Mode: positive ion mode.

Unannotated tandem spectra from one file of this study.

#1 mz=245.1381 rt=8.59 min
245.1420 [100%]; 125.0960 [77%]; 189.1120 [68%]; 97.1012 [49%]; 183.9120 [48%]; 217.9550 [30%]; 84.9599 [26%]; 212.9450 [23%]; 171.1020 [18%]; 83.0856 [18%];
201.9240 [17%]; 107.0860 [14%]; 231.9700 [14%]; 199.9450 [13%]

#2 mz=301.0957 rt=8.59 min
255.1130 [100%]; 241.0970 [97%]; 283.1080 [89%]; 245.0700 [34%]; 227.0600 [26%]; 226.0730 [26%]; 229.0970 [21%]; 227.1180 [18%]; 240.0880 [14%]; 263.0780 [13%];
209.0490 [12%]; 213.1010 [11%]; 286.9310 [6%]; 272.8560 [6%]

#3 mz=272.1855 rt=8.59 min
272.1890 [100%]; 258.9000 [85%]; 202.9100 [55%]; 58.0652 [42%]; 230.9060 [39%]; 84.9595 [33%]; 257.9030 [31%]; 201.9140 [26%]; 216.8880 [24%]; 123.1160 [16%];
203.8830 [15%]; 220.9260 [11%]; 240.8920 [10%]

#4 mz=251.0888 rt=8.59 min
251.0850 [100%]; 191.0680 [79%]; 205.1190 [42%]; 109.0650 [33%]; 206.9800 [31%]; 236.9920 [20%]; 188.9690 [16%]; 83.0103 [12%]; 84.9595 [12%]; 218.9790 [11%];
193.0840 [10%]; 98.9837 [10%]; 223.0780 [9%]; 137.0590 [6%]

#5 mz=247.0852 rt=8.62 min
219.0900 [100%]; 247.0850 [84%]; 175.0640 [54%]; 232.9280 [46%]; 131.0380 [34%]; 158.9280 [23%]; 84.9596 [20%]; 193.0750 [19%]; 149.0480 [16%]; 204.9330 [14%];
201.0790 [13%]; 205.0760 [10%]; 186.9240 [10%]; 214.9150 [9%]

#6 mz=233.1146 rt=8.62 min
201.0460 [100%]; 173.0480 [80%]; 233.1170 [78%]; 219.0240 [77%]; 205.0110 [44%]; 205.0740 [34%]; 84.9595 [30%]; 189.0170 [22%]; 191.0580 [22%]; 187.0640 [21%];
155.0370 [18%]; 118.9720 [18%]; 175.0010 [15%]; 171.0070 [10%]

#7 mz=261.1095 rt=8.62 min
261.1120 [100%]; 243.0980 [46%]; 229.0760 [12%]; 233.0670 [11%]; 205.0750 [10%]; 247.0870 [9%]; 187.0640 [8%]; 98.9753 [8%]; 84.9591 [4%]; 131.0370 [4%];
116.9850 [3%]; 219.0860 [3%]; 133.0170 [3%]; 251.0810 [3%]

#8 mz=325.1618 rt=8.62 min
293.0490 [100%]; 293.1240 [92%]

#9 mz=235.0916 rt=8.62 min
62.9819 [100%]; 175.0710 [96%]; 235.0900 [79%]; 217.0810 [28%]; 104.9920 [19%]; 220.9050 [3%]; 173.0900 [3%]; 84.9590 [3%]

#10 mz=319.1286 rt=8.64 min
283.1080 [100%]; 241.0970 [75%]; 256.0960 [45%]; 301.1180 [34%]; 302.1010 [20%]; 226.0730 [19%]; 229.0970 [15%]; 255.1120 [10%]; 240.0900 [9%]; 284.0920 [7%];
213.1030 [7%]; 227.1180 [4%]; 164.0710 [4%]; 138.0560 [3%]

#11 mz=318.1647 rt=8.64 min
318.1640 [100%]; 68.1438 [1%]

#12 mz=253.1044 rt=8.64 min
253.1020 [100%]; 84.9597 [70%]; 123.0420 [56%]; 238.9440 [44%]; 121.0630 [31%]; 224.9320 [16%]; 137.0590 [16%]; 221.1170 [13%]; 165.0880 [12%]; 220.9390 [11%];
206.9280 [11%]; 85.0280 [10%]; 98.9840 [10%]; 193.0850 [9%]

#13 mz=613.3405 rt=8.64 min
613.3400 [100%]; 612.8650 [1%]; 613.8090 [1%]; 613.6990 [1%]

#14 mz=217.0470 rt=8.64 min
217.0470 [100%]; 99.0805 [55%]; 189.0230 [49%]; 203.0130 [31%]; 80.9480 [19%]; 185.0070 [19%]; 171.0070 [17%]; 188.9680 [12%]; 84.9598 [12%]; 170.9580 [11%];
70.9577 [10%]; 58.9606 [9%]; 72.9372 [7%]; 126.9830 [7%]

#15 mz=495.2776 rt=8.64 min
495.2770 [100%]; 55.0271 [3%]; 55.0340 [1%]; 123.8310 [1%]

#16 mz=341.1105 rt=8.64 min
323.1000 [100%]; 341.1070 [81%]; 279.1100 [27%]

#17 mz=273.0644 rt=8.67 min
203.0590 [100%]; 185.0490 [76%]; 245.0700 [72%]; 263.0800 [71%]; 258.9000 [37%]; 202.9110 [31%]; 201.0800 [25%]; 167.0380 [22%]; 183.0700 [20%]; 227.0590 [19%];
217.0760 [18%]; 199.0640 [15%]; 84.9591 [15%]; 241.0760 [13%]

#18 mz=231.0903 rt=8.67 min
217.0320 [100%]; 217.0760 [97%]; 84.9600 [88%]; 199.0660 [62%]; 203.0600 [60%]; 199.0220 [57%]; 203.0180 [39%]; 192.9110 [34%]; 185.0490 [30%]; 185.0090 [27%];
174.9000 [27%]; 56.9651 [26%]; 184.9490 [24%]; 221.0720 [24%]

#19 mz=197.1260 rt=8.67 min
150.9660 [100%]; 132.9580 [65%]; 105.9350 [48%]; 104.9630 [46%]; 136.9540 [33%]; 149.9610 [31%]; 168.9740 [26%]; 72.9372 [22%]; 183.0660 [17%]; 132.9020 [17%];
118.9420 [16%]; 106.9350 [16%]; 88.9677 [15%]; 122.0940 [14%]

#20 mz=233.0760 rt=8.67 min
201.0470 [100%]; 173.0480 [87%]; 219.0230 [84%]; 233.0750 [78%]; 118.9720 [47%]; 205.0120 [40%]; 62.9819 [39%]; 189.0860 [32%]; 84.9595 [31%]; 155.0380 [25%];
189.0180 [23%]; 191.0590 [20%]; 175.0020 [16%]; 99.0807 [12%]

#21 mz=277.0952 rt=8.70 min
217.0750 [100%]; 262.9340 [62%]; 199.0650 [52%]; 235.0880 [42%]; 235.1690 [35%]; 208.8820 [25%]; 245.0640 [22%]; 236.8750 [21%]; 84.9584 [20%]; 244.9150 [14%];
248.9300 [14%]; 181.0530 [13%]; 234.9320 [11%]; 262.9870 [10%]

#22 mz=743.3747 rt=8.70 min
86.0963 [100%]; 166.0540 [99%]; 215.1360 [82%]; 216.0520 [79%]; 326.3240 [74%]; 276.8300 [71%]

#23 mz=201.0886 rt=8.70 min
173.0480 [100%]; 191.0590 [30%]; 84.9596 [24%]; 155.0380 [16%]; 154.9650 [12%]; 100.9910 [12%]; 108.9590 [11%]; 159.0130 [10%]; 56.9650 [9%]; 99.0804 [9%];
187.0210 [7%]; 106.9430 [6%]; 115.0060 [5%]; 127.0070 [3%]

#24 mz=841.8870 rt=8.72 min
66.0859 [100%]; 65.9703 [94%]

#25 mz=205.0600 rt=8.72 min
190.9960 [100%]; 205.0600 [36%]; 172.9850 [22%]; 84.9591 [12%]; 191.9710 [11%]; 145.9660 [10%]; 177.9560 [10%]; 187.0010 [8%]; 177.0420 [8%]; 176.9810 [6%];
149.0240 [6%]; 175.0010 [5%]; 127.9560 [5%]; 158.9690 [5%]

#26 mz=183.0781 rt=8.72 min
98.9841 [100%]; 127.0160 [56%]; 155.0470 [24%]; 104.9630 [4%]; 150.9680 [3%]; 123.0800 [2%]

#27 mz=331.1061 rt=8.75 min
243.0900 [100%]; 285.1010 [77%]; 223.1000 [65%]; 303.1130 [65%]; 197.0850 [64%]; 229.0740 [63%]; 225.0800 [61%]; 215.0960 [35%]; 241.1120 [26%]; 261.1000 [26%];
267.0910 [26%]; 222.9020 [16%]; 211.0650 [14%]; 207.0720 [13%]

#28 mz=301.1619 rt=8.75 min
269.1360 [100%]; 301.1610 [91%]; 204.0090 [15%]; 286.9330 [4%]; 272.8570 [3%]; 175.0460 [2%]; 245.0490 [2%]

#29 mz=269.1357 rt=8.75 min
269.1360 [100%]; 111.0050 [3%]; 251.1250 [2%]; 222.8980 [2%]; 240.9070 [1%]; 84.9596 [1%]; 223.0100 [1%]; 256.9580 [1%]; 194.1160 [1%]; 139.0730 [1%];
254.9740 [1%]; 123.0420 [1%]; 80.9475 [1%]; 240.9630 [1%]

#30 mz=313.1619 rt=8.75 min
313.1630 [100%]; 299.0620 [91%]; 91.0545 [39%]; 181.0840 [25%]; 183.0630 [24%]; 281.0530 [22%]; 149.0230 [20%]; 283.0290 [11%]; 123.0410 [9%]; 297.0480 [7%];
138.0650 [5%]; 265.0240 [5%]; 57.0700 [5%]; 298.8890 [5%]
